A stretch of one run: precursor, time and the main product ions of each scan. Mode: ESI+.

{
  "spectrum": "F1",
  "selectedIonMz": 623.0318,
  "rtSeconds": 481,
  "data": [[331.953, 15.3], [393.972, 23.4], [413.978, 14.7], [415.972, 18.3], [455.986, 20.4], [475.992, 25.8], [477.988, 37.5], [540.001, 100.0], [558.021, 40.0], [623.033, 97.7]]
}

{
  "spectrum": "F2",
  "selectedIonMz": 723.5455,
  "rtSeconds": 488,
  "data": [[146.983, 20.1], [184.079, 15.0], [200.948, 11.4], [226.952, 10.7], [540.474, 100.0], [541.470, 36.7], [664.399, 12.1], [664.467, 33.9], [665.480, 20.7], [723.550, 19.4]]
}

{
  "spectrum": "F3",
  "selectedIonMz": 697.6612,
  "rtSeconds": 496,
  "data": [[124.999, 3.1], [184.033, 3.6], [184.075, 54.8], [200.952, 3.7], [360.323, 100.0], [361.326, 27.2], [362.326, 2.6], [514.459, 4.3], [515.455, 3.5], [638.452, 2.0]]
}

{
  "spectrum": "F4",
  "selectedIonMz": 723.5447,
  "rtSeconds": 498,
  "data": [[184.076, 100.0], [185.076, 7.5], [200.958, 4.8], [540.471, 31.2], [541.430, 3.6], [541.473, 16.6], [542.504, 3.9], [664.456, 20.8], [665.474, 4.8], [723.550, 6.7]]
}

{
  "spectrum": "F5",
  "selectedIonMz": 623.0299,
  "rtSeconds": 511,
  "data": [[331.957, 21.9], [393.966, 36.4], [413.978, 18.4], [415.974, 17.1], [455.983, 23.1], [475.997, 31.1], [477.991, 43.3], [540.009, 98.1], [558.010, 29.0], [623.032, 100.0]]
}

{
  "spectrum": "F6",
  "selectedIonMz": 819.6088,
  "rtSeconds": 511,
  "data": [[146.984, 13.6], [184.073, 100.0], [185.078, 13.5], [200.950, 6.1], [463.235, 4.3], [613.568, 3.9], [636.534, 4.3], [759.529, 13.1], [760.531, 11.7], [819.608, 4.6]]
}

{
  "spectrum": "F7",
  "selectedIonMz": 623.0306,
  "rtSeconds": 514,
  "data": [[331.951, 17.7], [413.970, 13.5], [415.971, 15.0], [455.988, 20.4], [475.987, 19.7], [477.992, 26.4], [540.006, 100.0], [541.012, 16.0], [558.018, 33.9], [623.031, 72.0]]
}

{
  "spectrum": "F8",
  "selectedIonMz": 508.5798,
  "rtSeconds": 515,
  "data": [[109.058, 4.8], [134.979, 4.4], [256.257, 5.2], [256.301, 5.5], [508.580, 100.0]]
}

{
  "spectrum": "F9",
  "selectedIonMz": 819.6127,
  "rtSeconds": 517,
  "data": [[146.985, 8.3], [184.074, 100.0], [185.077, 6.4], [200.958, 4.7], [218.920, 4.9], [226.950, 11.4], [463.215, 5.5], [613.547, 7.6], [759.519, 16.0], [760.536, 5.3]]
}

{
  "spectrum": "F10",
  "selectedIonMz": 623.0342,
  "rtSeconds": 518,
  "data": [[226.953, 15.3], [351.949, 13.3], [393.978, 23.8], [413.978, 15.2], [455.985, 16.8], [475.983, 27.5], [477.993, 32.5], [540.010, 100.0], [558.017, 34.4], [623.032, 99.5]]
}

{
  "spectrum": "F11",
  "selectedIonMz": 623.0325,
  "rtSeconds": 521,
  "data": [[216.928, 20.9], [351.955, 22.2], [393.971, 40.6], [415.975, 29.6], [455.987, 20.9], [475.996, 41.8], [477.988, 48.4], [540.006, 96.5], [558.017, 61.7], [623.031, 100.0]]
}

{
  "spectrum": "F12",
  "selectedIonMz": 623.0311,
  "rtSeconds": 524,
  "data": [[158.969, 13.7], [226.950, 25.8], [393.972, 25.9], [413.963, 22.2], [455.984, 28.0], [475.988, 16.4], [477.988, 34.5], [540.006, 100.0], [558.019, 36.0], [623.035, 97.6]]
}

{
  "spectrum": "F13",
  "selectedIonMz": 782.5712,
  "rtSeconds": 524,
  "data": [[146.984, 13.3], [158.964, 3.6], [184.074, 100.0], [200.953, 4.3], [216.924, 3.1], [226.952, 7.9], [577.511, 3.8], [599.505, 11.5], [723.492, 5.4], [782.563, 3.5]]
}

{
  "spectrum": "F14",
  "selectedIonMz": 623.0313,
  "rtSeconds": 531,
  "data": [[200.948, 14.3], [226.947, 14.8], [393.965, 16.1], [413.978, 16.0], [455.976, 15.9], [475.990, 24.8], [477.985, 39.1], [540.008, 100.0], [558.017, 25.9], [623.034, 73.7]]
}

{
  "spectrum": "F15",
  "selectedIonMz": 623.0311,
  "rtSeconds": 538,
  "data": [[158.966, 27.1], [216.920, 31.6], [226.953, 29.8], [393.969, 26.8], [455.988, 22.6], [477.983, 47.4], [540.003, 100.0], [557.974, 23.7], [558.023, 29.4], [623.032, 74.4]]
}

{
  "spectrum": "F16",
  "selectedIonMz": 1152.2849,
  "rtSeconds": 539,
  "data": [[200.958, 7.8], [226.952, 59.5], [336.919, 7.8], [362.926, 8.9], [372.097, 13.1], [420.891, 8.8], [474.950, 10.2], [558.494, 8.1], [608.889, 7.6], [1152.293, 100.0]]
}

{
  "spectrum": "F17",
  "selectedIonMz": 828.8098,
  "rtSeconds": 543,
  "data": [[158.962, 8.8], [184.074, 100.0], [185.083, 9.9], [216.924, 10.7], [218.922, 7.6], [226.951, 43.0], [336.906, 7.7], [352.892, 8.6], [420.871, 10.5], [420.897, 10.9]]
}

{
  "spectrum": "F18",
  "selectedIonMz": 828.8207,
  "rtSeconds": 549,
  "data": [[158.967, 21.8], [184.074, 100.0], [200.955, 9.9], [216.921, 25.9], [226.949, 57.6], [320.972, 7.3], [352.867, 6.7], [352.902, 23.4], [420.883, 8.9], [560.267, 9.1]]
}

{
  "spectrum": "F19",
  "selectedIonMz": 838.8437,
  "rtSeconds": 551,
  "data": [[158.970, 13.5], [207.995, 9.1], [216.928, 9.6], [226.952, 100.0], [227.953, 9.1], [294.945, 18.0], [362.934, 30.0], [363.935, 7.7], [430.849, 9.1], [430.891, 14.9]]
}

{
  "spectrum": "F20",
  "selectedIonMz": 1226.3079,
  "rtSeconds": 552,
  "data": [[164.926, 4.2], [226.955, 7.9], [355.061, 8.9], [357.065, 6.5], [359.037, 3.9], [371.100, 3.8], [372.107, 3.7], [373.083, 3.6], [430.094, 4.2], [1226.308, 100.0]]
}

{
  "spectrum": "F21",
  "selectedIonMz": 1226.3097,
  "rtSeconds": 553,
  "data": [[226.952, 10.9], [239.092, 6.2], [299.061, 5.1], [355.067, 5.2], [357.049, 4.6], [361.016, 4.7], [372.110, 4.5], [429.087, 7.1], [431.089, 5.0], [1226.315, 100.0]]
}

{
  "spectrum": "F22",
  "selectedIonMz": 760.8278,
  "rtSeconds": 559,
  "data": [[158.968, 14.0], [184.073, 43.3], [200.951, 15.0], [216.924, 38.3], [218.917, 22.9], [226.951, 100.0], [352.901, 11.9], [362.928, 8.4], [420.884, 8.0], [422.867, 8.1]]
}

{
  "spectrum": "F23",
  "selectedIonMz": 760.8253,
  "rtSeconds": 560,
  "data": [[158.965, 39.1], [184.073, 37.9], [200.955, 29.5], [216.894, 10.6], [216.927, 18.3], [226.920, 19.4], [226.952, 100.0], [336.926, 9.1], [352.896, 31.2], [422.887, 10.5]]
}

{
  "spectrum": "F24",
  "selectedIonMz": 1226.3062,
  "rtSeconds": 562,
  "data": [[226.952, 9.9], [355.063, 7.1], [359.019, 3.6], [371.102, 6.1], [372.100, 4.0], [373.092, 4.4], [429.083, 4.6], [431.093, 3.6], [447.113, 3.7], [1226.305, 100.0]]
}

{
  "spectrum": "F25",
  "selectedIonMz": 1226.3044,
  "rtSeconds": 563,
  "data": [[226.952, 6.0], [355.071, 8.0], [356.062, 4.2], [357.072, 4.3], [359.030, 4.4], [371.091, 7.3], [372.102, 4.0], [429.085, 4.3], [445.125, 4.3], [1226.303, 100.0]]
}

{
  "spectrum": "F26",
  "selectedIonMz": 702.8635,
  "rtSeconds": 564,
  "data": [[158.963, 24.4], [200.948, 3.9], [216.923, 3.3], [226.894, 7.0], [226.951, 100.0], [227.955, 9.7], [294.914, 3.1], [294.943, 6.0], [362.931, 14.3], [430.919, 5.1]]
}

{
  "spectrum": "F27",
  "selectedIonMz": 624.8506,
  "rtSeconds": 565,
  "data": [[158.963, 13.4], [200.953, 6.3], [216.926, 16.1], [226.951, 16.1], [477.995, 9.1], [540.003, 14.1], [558.021, 7.3], [560.498, 6.7], [622.026, 100.0], [623.040, 21.2]]
}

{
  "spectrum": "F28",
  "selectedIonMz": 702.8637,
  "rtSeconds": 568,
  "data": [[158.938, 5.6], [158.964, 25.9], [200.954, 4.4], [226.952, 100.0], [227.952, 3.0], [243.948, 3.1], [290.967, 2.7], [294.930, 4.4], [362.920, 11.0], [569.393, 3.0]]
}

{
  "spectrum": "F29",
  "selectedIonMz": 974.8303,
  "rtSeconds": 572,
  "data": [[158.960, 11.1], [200.954, 9.0], [226.950, 100.0], [294.937, 15.0], [336.915, 7.3], [362.923, 34.7], [430.914, 51.7], [431.919, 8.7], [514.881, 5.9], [566.878, 7.0]]
}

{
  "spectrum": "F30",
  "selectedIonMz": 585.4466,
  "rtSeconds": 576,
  "data": [[107.969, 13.0], [135.002, 8.7], [176.067, 8.3], [200.960, 12.0], [226.952, 30.7], [244.983, 10.4], [333.178, 5.9], [529.387, 12.5], [530.389, 7.9], [585.446, 100.0]]
}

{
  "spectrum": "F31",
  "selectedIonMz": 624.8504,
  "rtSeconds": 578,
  "data": [[158.968, 7.7], [216.919, 17.2], [218.923, 6.5], [226.951, 20.6], [457.992, 6.1], [475.991, 5.6], [478.001, 8.0], [539.999, 23.4], [622.027, 100.0], [623.025, 21.8]]
}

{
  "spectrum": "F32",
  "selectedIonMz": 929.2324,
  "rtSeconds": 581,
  "data": [[158.963, 3.1], [200.944, 5.5], [226.896, 3.1], [226.918, 5.7], [226.949, 20.9], [299.053, 3.8], [336.930, 6.3], [352.893, 3.8], [430.910, 3.1], [929.229, 100.0]]
}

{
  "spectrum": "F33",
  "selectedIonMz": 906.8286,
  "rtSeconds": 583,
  "data": [[158.968, 20.0], [200.954, 5.0], [226.952, 100.0], [227.953, 7.3], [270.975, 6.3], [294.940, 10.7], [362.925, 49.2], [430.851, 11.3], [430.903, 21.0], [498.906, 14.4]]
}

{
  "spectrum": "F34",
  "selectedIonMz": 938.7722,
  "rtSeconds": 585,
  "data": [[158.963, 13.8], [200.956, 20.3], [216.921, 8.3], [226.951, 100.0], [270.980, 11.8], [294.932, 12.9], [362.925, 21.2], [394.889, 8.2], [406.976, 8.8], [430.924, 25.3]]
}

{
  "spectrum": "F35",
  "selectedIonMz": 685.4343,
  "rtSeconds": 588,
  "data": [[685.114, 0.5], [685.244, 2.2], [685.435, 100.0]]
}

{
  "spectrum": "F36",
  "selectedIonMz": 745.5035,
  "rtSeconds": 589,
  "data": [[135.003, 7.4], [158.976, 7.2], [184.076, 12.9], [200.953, 100.0], [226.955, 21.2], [270.977, 16.6], [336.924, 26.8], [337.935, 8.1], [404.894, 7.5], [685.437, 7.4]]
}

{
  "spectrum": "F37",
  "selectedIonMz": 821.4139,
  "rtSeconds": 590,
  "data": [[158.188, 11.9], [158.963, 14.4], [184.075, 8.8], [200.950, 11.2], [216.925, 9.3], [226.951, 49.5], [270.973, 15.1], [685.430, 100.0], [686.439, 53.5], [819.550, 9.3]]
}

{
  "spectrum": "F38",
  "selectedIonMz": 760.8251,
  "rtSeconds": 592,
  "data": [[101.070, 11.4], [158.966, 16.5], [184.078, 18.6], [200.950, 10.3], [216.919, 25.2], [218.914, 9.3], [226.951, 100.0], [294.931, 9.3], [352.894, 10.3], [354.885, 10.1]]
}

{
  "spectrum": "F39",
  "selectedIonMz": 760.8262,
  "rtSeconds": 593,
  "data": [[184.076, 26.1], [200.950, 21.1], [216.923, 44.2], [218.922, 20.4], [226.951, 100.0], [294.934, 13.4], [336.929, 8.6], [352.877, 10.1], [352.905, 14.0], [362.921, 10.6]]
}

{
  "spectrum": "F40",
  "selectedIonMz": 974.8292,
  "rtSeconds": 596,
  "data": [[158.966, 12.9], [200.943, 12.5], [216.923, 9.0], [226.952, 100.0], [294.941, 8.1], [336.924, 7.7], [362.924, 34.8], [430.914, 59.0], [498.909, 8.5], [566.893, 9.6]]
}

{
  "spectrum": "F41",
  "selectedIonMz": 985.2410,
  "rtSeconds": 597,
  "data": [[167.053, 14.3], [200.954, 14.7], [226.954, 40.3], [299.052, 15.8], [336.930, 10.5], [359.029, 11.0], [429.092, 10.9], [430.096, 11.4], [982.645, 14.7], [985.237, 100.0]]
}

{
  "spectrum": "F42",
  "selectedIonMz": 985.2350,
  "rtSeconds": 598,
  "data": [[158.965, 7.4], [225.038, 7.8], [226.949, 25.3], [239.095, 21.5], [294.929, 6.4], [299.059, 16.3], [357.072, 10.1], [359.018, 13.9], [430.081, 7.3], [985.230, 100.0]]
}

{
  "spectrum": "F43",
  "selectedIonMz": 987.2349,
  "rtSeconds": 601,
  "data": [[225.046, 3.7], [226.951, 15.1], [239.091, 3.8], [299.062, 5.7], [300.067, 3.9], [359.031, 4.5], [431.086, 5.3], [985.067, 5.6], [985.239, 100.0], [987.231, 80.1]]
}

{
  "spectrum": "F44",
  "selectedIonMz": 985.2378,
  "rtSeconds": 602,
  "data": [[167.053, 7.4], [226.950, 13.3], [239.099, 13.8], [240.098, 9.1], [299.057, 15.2], [300.058, 6.5], [301.060, 7.7], [355.067, 6.1], [359.025, 7.1], [985.237, 100.0]]
}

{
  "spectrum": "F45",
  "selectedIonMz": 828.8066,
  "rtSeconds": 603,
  "data": [[158.966, 19.7], [184.077, 18.0], [216.924, 18.6], [218.917, 13.4], [226.949, 100.0], [336.937, 15.5], [352.895, 15.9], [362.928, 17.3], [420.887, 28.1], [430.919, 16.2]]
}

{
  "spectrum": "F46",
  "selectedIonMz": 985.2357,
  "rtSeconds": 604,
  "data": [[167.057, 10.5], [225.043, 9.7], [226.954, 14.3], [239.097, 15.5], [299.063, 15.8], [355.066, 7.7], [359.026, 11.6], [429.085, 9.6], [430.076, 8.2], [985.237, 100.0]]
}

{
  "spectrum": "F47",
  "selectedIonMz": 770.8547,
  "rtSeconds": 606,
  "data": [[158.967, 19.5], [174.951, 2.5], [184.075, 3.0], [200.957, 4.3], [226.953, 100.0], [227.956, 2.4], [294.940, 5.6], [362.926, 11.8], [363.927, 2.6], [430.908, 11.7]]
}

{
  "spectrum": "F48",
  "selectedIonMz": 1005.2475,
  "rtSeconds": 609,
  "data": [[200.957, 10.7], [226.953, 69.7], [336.924, 10.7], [362.927, 35.7], [394.887, 12.7], [430.893, 17.3], [430.918, 22.5], [472.908, 10.5], [1003.250, 100.0], [1005.245, 87.5]]
}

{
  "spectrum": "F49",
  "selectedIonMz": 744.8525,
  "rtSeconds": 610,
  "data": [[135.006, 6.3], [158.958, 7.3], [184.074, 12.4], [200.953, 100.0], [201.956, 5.6], [226.954, 29.8], [269.981, 6.7], [270.972, 21.0], [336.929, 23.5], [404.922, 9.5]]
}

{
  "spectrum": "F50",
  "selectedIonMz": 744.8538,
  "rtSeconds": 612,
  "data": [[135.008, 17.4], [158.967, 6.4], [184.074, 6.5], [200.954, 100.0], [216.911, 7.8], [226.952, 25.5], [270.972, 32.6], [336.866, 8.2], [336.925, 26.5], [404.925, 7.7]]
}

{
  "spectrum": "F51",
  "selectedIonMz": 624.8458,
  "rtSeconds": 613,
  "data": [[158.962, 19.8], [200.951, 11.6], [216.920, 17.3], [218.920, 8.9], [226.950, 25.3], [477.980, 8.6], [539.992, 14.1], [621.904, 9.6], [622.027, 100.0], [623.030, 21.6]]
}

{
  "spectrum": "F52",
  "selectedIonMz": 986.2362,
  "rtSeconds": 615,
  "data": [[158.966, 4.8], [226.954, 15.2], [239.094, 6.3], [299.057, 8.0], [356.064, 5.4], [357.071, 5.3], [359.020, 6.1], [360.031, 4.4], [430.088, 4.4], [986.236, 100.0]]
}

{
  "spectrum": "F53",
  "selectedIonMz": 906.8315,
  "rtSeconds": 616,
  "data": [[158.965, 13.6], [226.950, 100.0], [294.936, 18.0], [298.026, 2.5], [362.837, 3.7], [362.923, 33.9], [430.917, 26.8], [498.902, 8.0], [566.847, 2.4], [566.891, 5.3]]
}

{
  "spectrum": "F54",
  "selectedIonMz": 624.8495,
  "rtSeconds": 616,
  "data": [[158.966, 7.9], [200.947, 8.9], [216.924, 20.3], [226.952, 23.0], [351.954, 5.9], [393.974, 6.0], [455.980, 5.6], [540.008, 12.3], [622.029, 100.0], [623.030, 23.8]]
}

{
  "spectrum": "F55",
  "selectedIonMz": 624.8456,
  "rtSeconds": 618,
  "data": [[158.943, 6.6], [158.965, 10.3], [200.951, 10.4], [216.914, 10.1], [226.952, 30.0], [475.990, 7.3], [540.014, 22.3], [621.910, 8.6], [622.025, 100.0], [623.029, 15.5]]
}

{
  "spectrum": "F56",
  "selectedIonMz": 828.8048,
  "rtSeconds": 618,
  "data": [[135.010, 12.4], [158.963, 31.0], [184.073, 13.1], [200.954, 23.6], [216.923, 62.6], [226.954, 100.0], [270.975, 11.6], [336.926, 14.4], [352.898, 20.2], [362.941, 10.8]]
}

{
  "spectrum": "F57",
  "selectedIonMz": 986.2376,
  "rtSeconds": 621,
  "data": [[158.964, 5.5], [225.048, 3.7], [226.949, 13.7], [239.097, 8.3], [299.063, 6.8], [301.059, 5.4], [417.032, 4.8], [446.900, 3.5], [505.108, 3.9], [986.236, 100.0]]
}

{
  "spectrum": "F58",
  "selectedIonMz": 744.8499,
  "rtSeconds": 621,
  "data": [[135.004, 8.0], [158.961, 5.5], [200.954, 100.0], [226.915, 6.3], [226.951, 23.9], [243.947, 5.8], [270.978, 21.8], [336.875, 7.3], [336.928, 30.0], [404.915, 12.9]]
}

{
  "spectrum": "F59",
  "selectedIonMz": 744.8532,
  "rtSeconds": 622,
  "data": [[135.002, 9.5], [158.965, 8.1], [184.079, 6.8], [200.954, 100.0], [226.951, 25.4], [268.946, 5.1], [270.979, 13.0], [336.923, 29.5], [404.911, 10.6], [448.948, 4.8]]
}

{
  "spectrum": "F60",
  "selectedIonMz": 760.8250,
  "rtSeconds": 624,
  "data": [[158.963, 23.3], [184.075, 16.2], [200.955, 6.9], [216.921, 37.4], [218.916, 9.7], [226.951, 100.0], [270.977, 9.8], [352.899, 13.7], [362.924, 6.4], [420.879, 11.4]]
}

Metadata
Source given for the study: animalia
Mass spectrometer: maXis
Preparation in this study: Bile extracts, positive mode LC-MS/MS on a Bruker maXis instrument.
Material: bile
Method: positive mode LC-MS/MS, maXis
Study: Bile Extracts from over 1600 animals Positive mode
